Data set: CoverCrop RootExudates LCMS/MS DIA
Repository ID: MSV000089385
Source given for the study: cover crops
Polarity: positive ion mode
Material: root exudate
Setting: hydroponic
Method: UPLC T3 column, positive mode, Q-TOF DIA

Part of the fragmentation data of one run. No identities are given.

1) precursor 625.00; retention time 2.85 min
40-100%: 525.0871, 261.1307
10-40%: 527.0845, 273.0944, 341.0530, 526.0903, 180.0210, 222.0316, 215.0524, 541.0563, 410.0611
0-10%: 323.0426, 383.0631, 343.0504, 208.0161, 250.0267, 528.0878, 262.1347, 134.0457, 295.0479, 503.1060, 151.0388, 182.0179, 224.0289, 226.0289, 162.0107, 543.0541, 204.9808, 108.0208, 579.1891, 342.0565, 156.0667, 99.0073, 274.0983, 279.0939, 120.0807

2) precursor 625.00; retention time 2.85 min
40-100%: 525.0879
10-40%: 527.0851, 341.0535, 273.0947, 261.1314, 180.0213, 526.0909, 222.0318, 541.0571, 215.0528, 410.0613, 323.0431
0-10%: 343.0512, 383.0645, 208.0159, 250.0265, 528.0883, 295.0485, 134.0454, 151.0392, 503.1060, 182.0183, 162.0106, 224.0293, 543.0565, 226.0288, 108.0212, 204.9810, 579.1891, 156.0663, 342.0564, 412.0595, 99.0083, 385.0622, 120.0803, 201.0468

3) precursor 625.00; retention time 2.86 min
40-100%: 525.0877
10-40%: 527.0853, 341.0533, 526.0914, 180.0213, 273.0945, 222.0319, 541.0574, 410.0619, 323.0431, 343.0516
0-10%: 383.0641, 208.0164, 250.0266, 261.1309, 528.0882, 295.0478, 215.0531, 134.0454, 503.1056, 182.0182, 226.0289, 224.0295, 162.0110, 151.0392, 543.0563, 342.0570, 108.0209, 579.1898, 156.0665, 412.0601, 204.9816, 385.0611, 325.0410, 120.0811, 525.3195

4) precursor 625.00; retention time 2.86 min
40-100%: 525.0878
10-40%: 527.0852, 341.0533, 180.0212, 526.0911, 222.0319, 541.0572, 323.0430, 410.0613, 343.0511, 383.0637, 208.0161, 250.0267, 273.0945
0-10%: 528.0878, 295.0482, 503.1060, 182.0184, 134.0454, 162.0109, 226.0286, 224.0294, 342.0565, 543.0562, 151.0388, 385.0621, 325.0411, 412.0591, 525.3196, 108.0208, 215.0524, 210.0136, 252.0249, 120.0811, 579.1897, 70.0289

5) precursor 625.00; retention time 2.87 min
40-100%: 525.0880
10-40%: 527.0853, 341.0536, 180.0212, 526.0912, 222.0318, 323.0432, 541.0576, 410.0613, 343.0508, 383.0641, 208.0162, 250.0268
0-10%: 295.0480, 528.0886, 503.1058, 182.0184, 134.0452, 273.0948, 162.0107, 224.0293, 226.0285, 342.0565, 543.0563, 325.0410, 385.0612, 412.0586, 525.3196, 210.0134, 151.0390, 252.0243, 70.0289, 120.0808, 365.0524, 108.0211, 127.0414

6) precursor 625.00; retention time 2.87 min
40-100%: 525.0882
10-40%: 527.0854, 341.0535, 180.0213, 526.0915, 222.0318, 323.0433, 343.0512, 541.0578, 208.0165, 250.0268, 383.0639, 410.0618
0-10%: 295.0485, 528.0883, 503.1068, 182.0187, 134.0453, 273.0946, 224.0296, 162.0105, 226.0282, 342.0569, 543.0558, 385.0620, 325.0412, 151.0390, 120.0808, 525.3197, 412.0595, 210.0135, 252.0243, 70.0292, 365.0525, 108.0207, 505.1044

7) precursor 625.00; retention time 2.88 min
40-100%: 525.0878
10-40%: 527.0852, 341.0536, 180.0214, 526.0911, 222.0318, 323.0429, 541.0576, 343.0512, 410.0613, 383.0637, 250.0270, 208.0162
0-10%: 273.0944, 503.1064, 528.0884, 295.0481, 182.0187, 134.0452, 224.0294, 162.0110, 226.0282, 342.0569, 543.0565, 151.0393, 120.0805, 579.1899, 325.0406, 525.3195, 385.0617, 108.0208, 412.0594, 210.0137, 252.0242, 127.0408, 70.0291

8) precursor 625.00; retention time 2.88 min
40-100%: 525.0876
10-40%: 527.0851, 341.0534, 526.0911, 180.0212, 222.0317, 541.0574, 410.0609, 273.0948, 323.0429
0-10%: 343.0515, 383.0643, 250.0265, 208.0160, 528.0875, 579.1894, 503.1062, 295.0476, 204.9808, 134.0452, 151.0394, 182.0185, 162.0107, 224.0293, 226.0280, 543.0557, 108.0208, 342.0567, 120.0809, 412.0588, 525.3194, 325.0408, 385.0614, 127.0406, 210.0132, 156.0666

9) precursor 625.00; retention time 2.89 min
40-100%: 525.0873
10-40%: 527.0847, 341.0534, 526.0913, 180.0211, 273.0944, 579.1888, 222.0317, 204.9807, 541.0565, 410.0614
0-10%: 323.0435, 343.0511, 383.0641, 151.0396, 208.0160, 250.0269, 528.0874, 108.0210, 134.0454, 295.0478, 503.1062, 543.0552, 455.1156, 182.0181, 121.0288, 162.0099, 226.0285, 224.0297, 120.0808, 127.0409, 281.1478, 342.0567, 156.0658, 412.0597, 389.1047

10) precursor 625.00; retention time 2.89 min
40-100%: 525.0879
10-40%: 579.1896, 527.0853, 204.9810, 273.0945, 341.0539, 526.0908, 180.0213, 541.0577, 222.0319, 151.0392, 410.0624
0-10%: 108.0208, 455.1158, 371.0073, 580.1938, 121.0285, 323.0439, 193.9664, 343.0511, 528.0889, 383.0647, 208.0165, 250.0267, 160.9909, 281.1475, 156.0677, 158.0960, 295.0482, 389.1049, 215.0529, 543.0571, 352.9969, 149.0233, 127.0410, 134.0457

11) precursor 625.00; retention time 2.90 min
40-100%: 525.0877, 579.1893, 204.9811, 273.0946
10-40%: 527.0847, 341.0537, 526.0912, 371.0078, 151.0395, 158.0964, 455.1155, 541.0572, 580.1931, 193.9661, 180.0212, 108.0211, 121.0285, 160.9909, 222.0313, 410.0615, 352.9974
0-10%: 156.0668, 293.0296, 215.0531, 389.1038, 323.0435, 209.0038, 343.0511, 149.0232, 383.0647, 237.9556, 407.1901, 528.0889, 127.0399, 250.0271, 281.1481

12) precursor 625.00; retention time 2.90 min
40-100%: 525.0871, 579.1888, 204.9809, 273.0943
10-40%: 527.0847, 158.0961, 371.0071, 341.0538, 151.0392, 526.0910, 193.9661, 455.1153, 580.1927, 121.0285, 108.0210, 160.9910, 541.0560, 352.9967, 180.0212, 222.0315, 410.0604, 215.0527, 156.0672, 293.0301, 209.0028, 127.0405
0-10%: 389.1033, 237.9563, 149.0235, 143.0733, 274.0979, 357.0192, 407.1889, 115.0541, 279.0935, 595.1638

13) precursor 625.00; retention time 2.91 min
40-100%: 525.0875, 273.0943, 579.1889, 204.9808, 158.0962
10-40%: 527.0848, 371.0073, 151.0391, 455.1158, 341.0539, 193.9660, 580.1920, 108.0210, 121.0282, 526.0906, 160.9910, 352.9962, 143.0733, 541.0569, 156.0668, 180.0213, 215.0527, 410.0613, 115.0540, 293.0298, 127.0398, 274.0978, 149.0241, 209.0032, 222.0315, 202.0724, 389.1038, 407.1900
0-10%: 219.0979, 237.9554, 303.1407

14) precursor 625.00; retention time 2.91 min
40-100%: 273.0945, 579.1890, 525.0878, 204.9807, 158.0963
10-40%: 527.0849, 455.1159, 151.0395, 580.1926, 108.0210, 341.0539, 526.0916, 371.0076, 143.0731, 121.0284, 193.9661, 541.0575, 115.0542, 215.0528, 274.0983, 160.9911, 156.0669, 127.0396, 180.0218, 410.0607
0-10%: 222.0322, 289.0604, 303.1407, 149.0232, 279.0940, 202.0712, 419.1530, 352.9965, 407.1914, 389.1018, 219.0979

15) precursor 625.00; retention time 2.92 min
40-100%: 273.0946, 579.1890, 525.0875, 158.0963
10-40%: 204.9810, 527.0847, 151.0393, 455.1157, 108.0208, 580.1923, 341.0542, 143.0733, 526.0914, 115.0537, 156.0676, 215.0526, 541.0564, 274.0981, 121.0285, 127.0395, 180.0213
0-10%: 149.0234, 99.0082, 289.0605, 222.0314, 303.1393, 407.1932, 410.0624, 279.0945, 202.0711, 389.1020, 157.0871, 219.0980, 371.0083, 160.9910, 193.9660

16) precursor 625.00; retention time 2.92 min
40-100%: 273.0946, 525.0880, 158.0964, 579.1891
10-40%: 151.0392, 527.0853, 108.0210, 455.1158, 143.0729, 341.0540, 204.9814, 115.0543, 526.0912, 215.0530, 156.0670, 580.1926, 541.0561, 274.0982, 127.0398, 180.0213, 303.1405, 99.0078
0-10%: 121.0285, 407.1935, 222.0316, 389.1030, 202.0718, 289.0615, 219.0988, 96.0454, 410.0616, 157.0878, 149.0239, 279.0938, 425.2278, 91.0544

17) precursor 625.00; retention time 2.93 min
40-100%: 273.0945, 158.0964, 525.0877, 151.0392, 579.1899
10-40%: 108.0209, 527.0858, 455.1161, 143.0729, 115.0545, 341.0539, 215.0527, 526.0909, 156.0670, 127.0399, 541.0568, 180.0216, 157.0885, 303.1410, 274.0978, 222.0316, 99.0082, 389.1024, 96.0448, 219.0988, 410.0626
0-10%: 91.0544, 202.0710, 159.0999, 149.0238, 419.1530, 279.0932, 84.9598, 580.1934, 201.0473, 407.1891

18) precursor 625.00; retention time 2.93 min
40-100%: 158.0965, 525.0870, 273.0943, 151.0390, 108.0209
10-40%: 455.1158, 527.0848, 143.0730, 115.0543, 579.1893, 341.0538, 215.0527, 156.0674, 526.0909, 127.0395, 541.0561, 303.1411, 157.0877, 159.0993, 180.0213, 91.0545, 222.0321, 96.0444, 389.1031, 279.0936, 202.0721, 419.1507, 410.0615, 219.0990
0-10%: 136.0160, 84.9603, 318.1346, 274.0976, 99.0085, 149.0230, 407.1888

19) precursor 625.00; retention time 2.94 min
40-100%: 158.0965, 525.0881, 151.0396, 273.0949, 108.0210
10-40%: 143.0733, 527.0860, 115.0546, 455.1162, 341.0541, 215.0528, 156.0684, 127.0395, 157.0883, 526.0921, 541.0577, 159.0999, 303.1422, 136.0164, 180.0221, 91.0546, 318.1350, 579.1899, 222.0318, 279.0943
0-10%: 389.1013, 219.0986, 419.1526, 410.0619, 201.0473, 202.0723, 84.9602, 96.0448, 152.0706, 407.1894, 80.0261

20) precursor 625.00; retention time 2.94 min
40-100%: 158.0963, 151.0392, 525.0880, 108.0209, 273.0950
10-40%: 143.0731, 527.0847, 455.1158, 115.0544, 215.0527, 341.0538, 136.0154, 156.0679, 303.1410, 526.0914, 127.0396, 180.0221, 157.0885, 541.0569, 159.1001, 389.1025, 318.1335, 91.0544, 419.1521, 222.0320, 152.0409
0-10%: 219.0982, 202.0714, 84.9599, 80.0263, 279.0927, 201.0466, 93.0335, 410.0625, 149.0239, 152.0691

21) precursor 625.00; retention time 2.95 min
40-100%: 151.0391, 525.0873, 108.0208, 158.0965, 273.0946
10-40%: 455.1162, 527.0850, 143.0729, 115.0541, 341.0531, 156.0674, 215.0523, 136.0155, 127.0398, 526.0907, 303.1413, 389.1009, 541.0559, 419.1519, 180.0214, 80.0259, 157.0867, 202.0725
0-10%: 152.0406, 219.0981, 93.0338, 159.0985, 149.0238, 222.0324, 91.0545, 279.0937, 84.9594, 201.0466, 318.1332, 410.0613, 121.0292

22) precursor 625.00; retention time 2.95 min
40-100%: 151.0393, 525.0876, 108.0207, 158.0963
10-40%: 273.0945, 455.1158, 527.0851, 156.0668, 341.0536, 127.0396, 389.0992, 136.0159, 115.0541, 143.0727, 419.1523, 526.0899, 215.0528, 541.0573, 180.0212, 303.1418, 152.0399, 202.0723, 222.0312, 149.0232, 219.0981, 241.0787
0-10%: 80.0252, 279.0938, 91.0547, 410.0610, 84.9598, 93.0339, 130.0510, 201.0477, 157.0874, 186.0552

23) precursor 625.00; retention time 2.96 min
40-100%: 525.0878, 151.0394, 108.0209, 455.1160
10-40%: 273.0949, 158.0964, 527.0851, 156.0664, 389.0981, 341.0535, 419.1523, 127.0395, 526.0909, 541.0563, 215.0527, 149.0231, 241.0799, 180.0216, 303.1411, 115.0542, 202.0723, 222.0320, 143.0733, 136.0157, 219.0983, 186.0558, 410.0613, 84.9599, 91.0545, 134.0967, 152.0348, 130.0507
0-10%: 279.0935, 138.0555, 343.0510, 128.0691

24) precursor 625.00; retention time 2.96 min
40-100%: 525.0875, 151.0392, 455.1163, 273.0945
10-40%: 527.0853, 108.0207, 419.1517, 156.0659, 341.0534, 127.0397, 158.0961, 389.0987, 526.0904, 215.0527, 541.0557, 180.0210, 241.0798, 222.0318, 149.0229, 202.0721, 219.0984, 303.1405, 410.0616, 115.0543, 84.9601, 134.0966, 186.0554, 130.0504, 152.0357
0-10%: 138.0552, 343.0511, 91.0542, 279.0933, 201.0477, 136.0157, 143.0741

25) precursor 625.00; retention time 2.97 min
40-100%: 525.0876, 455.1164
10-40%: 273.0949, 419.1522, 527.0848, 127.0393, 341.0540, 151.0392, 156.0659, 526.0909, 215.0529, 389.0998, 541.0562, 108.0207, 180.0216, 158.0963, 222.0320, 149.0231, 454.1320, 202.0719, 410.0614, 241.0799, 219.0975, 303.1411, 138.0558
0-10%: 84.9598, 134.0966, 279.0936, 456.1195, 115.0532, 329.0828, 91.0544, 323.0436, 208.0162, 130.0511, 383.0649

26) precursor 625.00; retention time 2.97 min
40-100%: 525.0876, 455.1168
10-40%: 527.0848, 273.0950, 127.0393, 419.1525, 341.0538, 454.1322, 526.0922, 156.0664, 215.0529, 541.0576, 180.0208, 389.1006, 222.0320, 151.0399, 329.0840, 456.1209, 158.0958, 303.1412, 410.0616, 138.0554, 219.0989
0-10%: 84.9600, 279.0939, 202.0712, 383.0644, 91.0543, 149.0231, 201.0471, 388.1965, 328.1007, 281.1491, 323.0440, 343.0504, 134.0964

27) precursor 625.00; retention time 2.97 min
40-100%: 525.0876, 455.1171
10-40%: 527.0851, 127.0397, 341.0535, 454.1316, 273.0944, 419.1521, 526.0917, 180.0217, 156.0665, 541.0576, 456.1208, 329.0845, 222.0318, 389.1024, 138.0554, 215.0528, 410.0621, 281.1475, 202.0718, 328.1008, 303.1411, 158.0959, 617.1699, 279.0938, 388.1961, 219.0982, 201.0477
0-10%: 84.9600, 151.0402, 91.0545, 167.0846, 383.0655, 319.1370, 250.0274

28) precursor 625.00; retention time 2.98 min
40-100%: 455.1158, 525.0878
10-40%: 127.0393, 527.0850, 454.1318, 341.0533, 526.0908, 617.1686, 456.1190, 273.0943, 281.1472, 138.0551, 329.0851, 541.0582, 180.0213, 156.0669, 389.1040, 419.1529, 222.0324, 388.1957, 279.0940, 303.1406, 158.0957, 328.1010, 201.0466, 167.0842, 219.0980, 84.9599
0-10%: 410.0613, 319.1360, 215.0530, 202.0713, 91.0539, 166.0506, 383.0653, 129.0674

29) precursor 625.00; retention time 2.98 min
40-100%: 455.1159, 525.0873, 127.0393
10-40%: 527.0849, 617.1681, 341.0542, 281.1479, 138.0551, 329.0845, 456.1197, 526.0904, 454.1325, 273.0945, 156.0664, 180.0212, 222.0318, 388.1953, 279.0937, 389.1043, 541.0571, 84.9598, 319.1357
0-10%: 201.0469, 219.0977, 410.0623, 303.1413, 202.0713, 91.0549, 167.0852, 158.0959, 419.1532, 467.1901, 345.1517, 115.0538, 146.0625, 618.1728

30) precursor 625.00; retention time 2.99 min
40-100%: 455.1157, 525.0875
10-40%: 127.0397, 617.1686, 527.0847, 456.1204, 341.0543, 138.0559, 281.1478, 329.0840, 526.0908, 388.1963, 222.0324, 467.1907, 541.0581, 279.0943, 319.1364, 389.1049, 180.0216, 273.0945, 156.0663
0-10%: 202.0720, 84.9599, 219.0977, 410.0621, 618.1717, 91.0543, 201.0472, 359.0868, 454.1340, 146.0627, 217.1420, 129.0666, 343.0515, 303.1398, 115.0541

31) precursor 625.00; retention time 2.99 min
40-100%: 455.1158, 525.0883
10-40%: 127.0395, 617.1687, 527.0856, 456.1198, 341.0544, 329.0846, 467.1912, 138.0558, 526.0910, 281.1482, 319.1364, 279.0938, 180.0219, 201.0473, 156.0669, 273.0935, 388.1965, 541.0580
0-10%: 217.1434, 202.0729, 389.1055, 84.9595, 146.0635, 410.0617, 222.0317, 91.0548, 219.0976, 359.0876, 158.0955, 618.1726, 443.1163, 579.1903, 129.0675, 184.0743

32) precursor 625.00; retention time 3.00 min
40-100%: 455.1159, 525.0876
10-40%: 127.0394, 527.0858, 617.1675, 456.1190, 329.0842, 341.0545, 526.0906, 319.1365, 467.1892, 156.0670, 138.0553, 180.0213, 217.1432, 279.0939
0-10%: 541.0572, 273.0941, 201.0478, 222.0322, 389.1055, 202.0723, 84.9600, 388.1967, 410.0604, 146.0628, 219.0977, 579.1894, 91.0548, 281.1488, 443.1156, 184.0732, 451.2137, 129.0676, 395.0952, 305.1556

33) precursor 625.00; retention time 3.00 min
40-100%: 455.1160, 525.0884
10-40%: 127.0395, 527.0859, 456.1206, 341.0549, 329.0830, 617.1693, 319.1372, 526.0917, 156.0663, 279.0945, 541.0587, 180.0218, 202.0719, 201.0471
0-10%: 467.1914, 443.1168, 138.0553, 273.0950, 222.0319, 146.0625, 84.9603, 184.0743, 389.1058, 219.0977, 579.1905, 91.0544, 410.0620, 451.2154, 305.1574, 217.1432, 388.1968, 281.1476, 152.0691, 395.0945

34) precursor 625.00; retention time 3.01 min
40-100%: 455.1162, 525.0881
10-40%: 127.0397, 527.0854, 456.1195, 341.0541, 319.1361, 329.0830, 526.0913, 202.0735, 541.0566, 443.1168, 156.0660, 180.0214
0-10%: 279.0937, 617.1685, 201.0482, 219.0980, 222.0325, 146.0625, 184.0733, 389.1057, 138.0559, 273.0940, 84.9601, 410.0622, 579.1892, 305.1576, 91.0545, 174.1491, 451.2135, 231.0976, 467.1914, 134.0970, 393.1160, 383.0649

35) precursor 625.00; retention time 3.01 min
40-100%: 455.1160, 525.0879
10-40%: 127.0397, 527.0853, 456.1202, 319.1361, 443.1159, 341.0543, 329.0833, 526.0920, 156.0672, 202.0738, 180.0217, 305.1570, 222.0322, 541.0562, 279.0938
0-10%: 579.1899, 201.0479, 389.1065, 138.0554, 410.0611, 219.0982, 134.0968, 146.0636, 184.0734, 84.9598, 617.1687, 174.1486, 91.0546, 451.2137, 129.0668, 273.0940, 323.0438, 393.2470, 156.1391

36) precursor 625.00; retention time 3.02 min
40-100%: 455.1160, 525.0881
10-40%: 127.0399, 527.0862, 443.1163, 319.1366, 456.1198, 341.0540, 329.0841, 305.1573, 526.0919, 156.0670, 579.1908, 180.0215, 202.0717, 541.0576
0-10%: 138.0550, 389.1063, 279.0944, 201.0474, 222.0320, 219.0986, 410.0609, 134.0957, 146.0627, 84.9603, 174.1488, 451.2162, 617.1696, 91.0546, 184.0742, 261.1301, 393.2468, 208.0168, 134.0455, 383.0655

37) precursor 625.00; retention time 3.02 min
40-100%: 455.1158, 525.0884
10-40%: 127.0396, 443.1157, 527.0850, 319.1368, 305.1575, 341.0536, 456.1190, 579.1889, 526.0922, 329.0834, 138.0556, 180.0223, 279.0930, 541.0581, 156.0663, 389.1067, 222.0331
0-10%: 146.0635, 201.0471, 84.9599, 202.0736, 410.0620, 219.0989, 451.2148, 261.1315, 134.0965, 393.2474, 91.0542, 617.1688, 208.0189, 419.1512, 323.0435, 465.1942, 250.0266

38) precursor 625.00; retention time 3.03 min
40-100%: 455.1158, 525.0878
10-40%: 127.0398, 579.1893, 527.0847, 305.1565, 319.1366, 443.1155, 341.0540, 456.1190, 329.0834, 138.0550, 526.0909, 180.0217, 541.0574, 146.0629, 156.0668, 222.0317, 389.1054, 279.0938
0-10%: 410.0616, 202.0715, 451.2131, 219.0972, 177.0549, 393.2473, 91.0547, 419.1523, 617.1693, 134.0972, 201.0460, 84.9599, 249.1574, 261.1313, 343.0526, 208.0192

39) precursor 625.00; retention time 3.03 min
40-100%: 455.1159, 525.0878
10-40%: 127.0395, 305.1571, 579.1898, 527.0856, 319.1360, 456.1196, 341.0532, 138.0552, 329.0842, 526.0909, 146.0636, 177.0556, 389.1057, 541.0580, 222.0328, 180.0214, 443.1169, 156.0666
0-10%: 279.0947, 219.0980, 410.0610, 617.1691, 451.2160, 393.2469, 201.0478, 84.9601, 202.0712, 419.1539, 261.1317, 249.1582, 208.0178, 580.1940, 91.0542, 343.0511

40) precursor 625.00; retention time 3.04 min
40-100%: 455.1160, 525.0881, 305.1570
10-40%: 127.0396, 527.0856, 579.1887, 319.1361, 456.1190, 341.0537, 329.0839, 526.0911, 138.0552, 177.0548, 389.1056, 180.0212, 146.0628, 222.0318, 541.0574
0-10%: 410.0623, 419.1528, 617.1681, 201.0474, 219.0984, 279.0936, 156.0661, 393.2472, 451.2144, 202.0709, 84.9599, 91.0546, 249.1573, 130.0493, 323.0432, 250.0269, 343.0502, 306.1629
